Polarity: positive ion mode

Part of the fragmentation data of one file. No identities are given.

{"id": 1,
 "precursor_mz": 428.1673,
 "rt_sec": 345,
 "masses": [92.027,147.044,428.165],
 "heights": [0.88,0.52,1.00]}

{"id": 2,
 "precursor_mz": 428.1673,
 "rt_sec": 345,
 "masses": [147.044,428.165],
 "heights": [0.58,1.00]}

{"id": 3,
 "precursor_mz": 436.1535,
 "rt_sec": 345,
 "masses": [92.026,147.044,436.153],
 "heights": [0.53,1.00,0.99]}

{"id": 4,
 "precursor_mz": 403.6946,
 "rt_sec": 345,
 "masses": [385.201,403.695],
 "heights": [0.41,1.00]}

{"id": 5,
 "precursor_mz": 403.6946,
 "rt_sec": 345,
 "masses": [92.027,195.000,383.183],
 "heights": [1.00,0.42,0.41]}

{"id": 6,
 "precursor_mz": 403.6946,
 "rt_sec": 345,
 "masses": [92.031],
 "heights": [1.00]}

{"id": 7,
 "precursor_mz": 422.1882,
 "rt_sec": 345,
 "masses": [422.188],
 "heights": [1.00]}

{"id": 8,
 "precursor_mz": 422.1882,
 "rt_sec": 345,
 "masses": [92.025,176.990,195.000,383.181],
 "heights": [0.62,0.59,1.00,0.66]}

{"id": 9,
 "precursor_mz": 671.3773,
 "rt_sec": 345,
 "masses": [385.201,403.695,404.196,405.714,411.681,412.682,461.195,666.421,667.424,668.425,671.377],
 "heights": [0.41,1.00,0.43,0.28,0.43,0.10,0.30,0.73,0.32,0.11,0.91]}

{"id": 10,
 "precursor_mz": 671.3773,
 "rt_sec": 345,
 "masses": [671.375],
 "heights": [1.00]}

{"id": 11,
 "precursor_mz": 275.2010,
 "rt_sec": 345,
 "masses": [275.201],
 "heights": [1.00]}

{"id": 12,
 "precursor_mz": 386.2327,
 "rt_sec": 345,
 "masses": [167.013,176.009,191.978,195.949,199.988,204.000,219.010,219.973,223.944,227.983,236.975,240.988,245.027,247.005,256.960,264.970,273.963,275.958,282.014,301.958,302.960,319.002],
 "heights": [0.12,0.21,0.17,0.11,0.19,0.45,0.18,0.32,0.26,0.09,0.27,1.00,0.13,0.12,0.25,0.24,0.28,0.09,0.20,0.95,0.09,0.29]}

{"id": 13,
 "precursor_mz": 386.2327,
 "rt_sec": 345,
 "masses": [124.040,386.235],
 "heights": [1.00,0.75]}

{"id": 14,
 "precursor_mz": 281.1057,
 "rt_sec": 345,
 "masses": [281.106],
 "heights": [1.00]}

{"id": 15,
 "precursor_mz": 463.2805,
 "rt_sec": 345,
 "masses": [98.060,418.220],
 "heights": [1.00,0.90]}

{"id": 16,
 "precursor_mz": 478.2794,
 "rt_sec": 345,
 "masses": [88.040,478.279],
 "heights": [1.00,0.98]}

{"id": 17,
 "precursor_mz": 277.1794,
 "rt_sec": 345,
 "masses": [151.039],
 "heights": [1.00]}

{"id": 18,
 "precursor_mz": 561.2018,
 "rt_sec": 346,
 "masses": [531.155,561.202],
 "heights": [0.05,1.00]}

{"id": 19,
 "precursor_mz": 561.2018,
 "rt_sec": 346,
 "masses": [92.025,92.031,355.107,381.123,507.155,533.169],
 "heights": [0.10,0.09,1.00,0.58,0.48,0.40]}

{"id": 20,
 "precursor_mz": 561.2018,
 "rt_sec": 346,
 "masses": [355.107,381.124,507.154,533.169],
 "heights": [1.00,0.50,0.52,0.32]}

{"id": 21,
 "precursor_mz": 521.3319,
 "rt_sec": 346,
 "masses": [521.332],
 "heights": [1.00]}

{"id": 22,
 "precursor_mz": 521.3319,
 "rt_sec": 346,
 "masses": [92.028,123.117],
 "heights": [1.00,0.87]}

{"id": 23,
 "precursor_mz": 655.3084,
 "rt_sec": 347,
 "masses": [655.308],
 "heights": [1.00]}

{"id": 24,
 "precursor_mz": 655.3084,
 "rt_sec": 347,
 "masses": [655.304],
 "heights": [1.00]}

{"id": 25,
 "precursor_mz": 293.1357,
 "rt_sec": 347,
 "masses": [92.030],
 "heights": [1.00]}

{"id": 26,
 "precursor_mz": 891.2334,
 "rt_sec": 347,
 "masses": [316.212,891.235],
 "heights": [0.70,1.00]}

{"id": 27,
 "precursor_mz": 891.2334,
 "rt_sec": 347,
 "masses": [567.127],
 "heights": [1.00]}

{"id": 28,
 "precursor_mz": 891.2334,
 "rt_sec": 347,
 "masses": [567.128],
 "heights": [1.00]}

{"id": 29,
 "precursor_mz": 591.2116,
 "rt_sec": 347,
 "masses": [487.341,488.346,491.337,492.339,591.212],
 "heights": [0.33,0.09,0.12,0.06,1.00]}

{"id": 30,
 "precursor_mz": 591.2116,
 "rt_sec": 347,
 "masses": [385.118,411.133,537.164,563.178],
 "heights": [1.00,0.49,0.57,0.30]}

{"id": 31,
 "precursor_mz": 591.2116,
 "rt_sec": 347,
 "masses": [385.117,411.134,537.166,563.177],
 "heights": [1.00,0.54,0.62,0.35]}

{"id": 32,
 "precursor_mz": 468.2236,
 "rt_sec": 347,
 "masses": [440.192,441.194,445.147,446.151,468.224],
 "heights": [0.43,0.16,0.82,0.19,1.00]}

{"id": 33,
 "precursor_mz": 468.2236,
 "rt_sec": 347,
 "masses": [92.030,468.221],
 "heights": [0.80,1.00]}

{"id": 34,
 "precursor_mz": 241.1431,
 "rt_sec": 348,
 "masses": [162.973,167.013,171.993,176.009,178.945,180.044,182.022,182.985,186.956,191.977,195.948,199.988,204.000,208.039,208.980,210.017,219.010,219.972,221.005,223.943,227.982,236.975],
 "heights": [0.23,0.25,0.19,0.52,0.09,0.14,0.14,0.12,0.12,0.38,0.27,0.45,1.00,0.12,0.11,0.13,0.41,0.72,0.17,0.63,0.21,0.65]}

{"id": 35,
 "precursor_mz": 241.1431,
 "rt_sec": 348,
 "masses": [84.960,102.970,120.981,152.989,162.973,180.984,181.122,198.995,204.000],
 "heights": [0.87,0.13,0.04,0.02,0.24,1.00,0.02,0.19,0.05]}

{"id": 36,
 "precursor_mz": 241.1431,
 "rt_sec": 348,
 "masses": [84.960,92.026,102.970,120.980,162.973,180.984,181.122,198.995,204.000],
 "heights": [0.90,0.03,0.14,0.04,0.24,1.00,0.03,0.18,0.05]}

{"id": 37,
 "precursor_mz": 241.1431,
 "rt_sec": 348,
 "masses": [84.960,102.970,120.981,162.974,180.984,198.995,204.001],
 "heights": [0.80,0.12,0.03,0.23,1.00,0.19,0.05]}

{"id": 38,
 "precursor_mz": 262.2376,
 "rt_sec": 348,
 "masses": [62.019,101.950,150.951,152.951,197.974,198.955,214.216,262.238],
 "heights": [0.34,0.28,0.26,0.34,0.42,0.55,0.27,1.00]}

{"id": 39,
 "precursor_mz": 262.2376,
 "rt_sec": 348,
 "masses": [62.019,197.958,197.975,198.957,214.215,215.984,262.237],
 "heights": [0.40,0.37,0.76,0.42,0.41,0.41,1.00]}

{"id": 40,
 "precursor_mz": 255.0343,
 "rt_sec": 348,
 "masses": [226.033,227.052,239.062,255.034],
 "heights": [0.39,0.27,0.26,1.00]}

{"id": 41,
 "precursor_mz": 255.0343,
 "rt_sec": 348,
 "masses": [79.022,92.031],
 "heights": [1.00,0.17]}

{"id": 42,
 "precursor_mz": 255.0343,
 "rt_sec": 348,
 "masses": [79.022,194.961,226.527,231.593],
 "heights": [1.00,0.21,0.17,0.34]}

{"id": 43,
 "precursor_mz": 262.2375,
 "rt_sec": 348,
 "masses": [62.019,92.029,101.950,152.951,197.974,198.957,214.216,215.985,262.237],
 "heights": [0.47,0.42,0.38,0.39,0.71,0.33,0.38,0.46,1.00]}

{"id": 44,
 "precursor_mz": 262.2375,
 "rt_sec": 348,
 "masses": [62.019,92.026,197.959,197.975,198.957,215.986,262.237],
 "heights": [0.37,0.40,0.41,0.81,0.50,0.49,1.00]}

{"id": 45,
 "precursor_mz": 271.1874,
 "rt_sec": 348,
 "masses": [185.023,271.187],
 "heights": [0.54,1.00]}

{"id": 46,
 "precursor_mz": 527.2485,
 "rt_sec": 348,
 "masses": [527.248],
 "heights": [1.00]}

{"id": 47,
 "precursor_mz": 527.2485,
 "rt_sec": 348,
 "masses": [127.039,197.081],
 "heights": [0.63,1.00]}

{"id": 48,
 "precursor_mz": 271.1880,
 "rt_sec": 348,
 "masses": [92.027,271.189],
 "heights": [1.00,0.91]}

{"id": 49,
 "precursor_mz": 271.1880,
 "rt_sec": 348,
 "masses": [271.188],
 "heights": [1.00]}

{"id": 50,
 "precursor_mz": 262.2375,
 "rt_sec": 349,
 "masses": [162.973,167.013,171.993,176.009,191.977,195.949,199.988,203.179,204.000,208.039,217.195,219.010,219.972,223.943,227.983,236.975,240.987,242.983,245.027,247.005,255.963,256.960],
 "heights": [0.10,0.14,0.06,0.18,0.13,0.10,0.19,0.15,0.51,0.07,0.17,0.16,0.34,0.24,0.10,0.25,1.00,0.10,0.15,0.10,0.06,0.23]}

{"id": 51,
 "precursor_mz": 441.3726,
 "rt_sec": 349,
 "masses": [441.372],
 "heights": [1.00]}

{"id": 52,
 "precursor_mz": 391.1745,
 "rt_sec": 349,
 "masses": [391.175],
 "heights": [1.00]}

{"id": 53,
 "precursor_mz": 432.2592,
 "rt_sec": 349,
 "masses": [432.260],
 "heights": [1.00]}

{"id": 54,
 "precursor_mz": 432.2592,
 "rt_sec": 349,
 "masses": [207.175],
 "heights": [1.00]}

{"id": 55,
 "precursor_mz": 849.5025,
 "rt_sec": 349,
 "masses": [295.102,405.352,406.355,423.362,424.365,425.368,441.373,442.376,443.379,459.383,735.468,736.471,737.474,753.478,754.481,755.484,771.489,793.471,794.472,849.503],
 "heights": [0.03,0.28,0.09,1.00,0.31,0.05,0.34,0.10,0.02,0.05,0.21,0.10,0.03,0.37,0.18,0.05,0.05,0.06,0.03,0.04]}

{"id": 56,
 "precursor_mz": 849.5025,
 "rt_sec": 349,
 "masses": [95.086,109.101,123.117,147.117,161.133,187.148,203.179,217.195,405.351,423.360],
 "heights": [0.39,0.81,0.51,0.43,0.36,0.36,0.57,0.36,0.37,1.00]}

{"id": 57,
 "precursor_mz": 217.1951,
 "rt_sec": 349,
 "masses": [217.195],
 "heights": [1.00]}

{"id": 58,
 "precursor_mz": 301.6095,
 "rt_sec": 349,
 "masses": [264.622,281.096,283.116,283.617,301.610],
 "heights": [0.59,0.83,1.00,0.33,0.92]}

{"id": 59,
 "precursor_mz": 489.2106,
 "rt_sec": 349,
 "masses": [489.211],
 "heights": [1.00]}

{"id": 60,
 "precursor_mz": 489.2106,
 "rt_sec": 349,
 "masses": [83.049,92.027,127.039,359.148],
 "heights": [1.00,0.60,0.43,0.45]}

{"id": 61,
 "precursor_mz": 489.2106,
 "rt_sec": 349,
 "masses": [83.049],
 "heights": [1.00]}

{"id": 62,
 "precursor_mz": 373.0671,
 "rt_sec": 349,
 "masses": [79.022,147.045,271.060,282.053,299.055,300.062,315.087,316.092,319.037,328.044,334.060,336.054,343.066],
 "heights": [0.19,0.07,0.07,0.17,0.52,0.13,1.00,0.17,0.14,0.56,0.25,0.16,0.75]}

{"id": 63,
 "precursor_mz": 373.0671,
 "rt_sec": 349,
 "masses": [79.022,147.045,271.061,282.052,299.055,300.062,315.087,316.090,319.037,328.043,334.058,336.055,343.065],
 "heights": [0.27,0.22,0.12,0.13,0.48,0.14,1.00,0.16,0.18,0.56,0.25,0.19,0.96]}
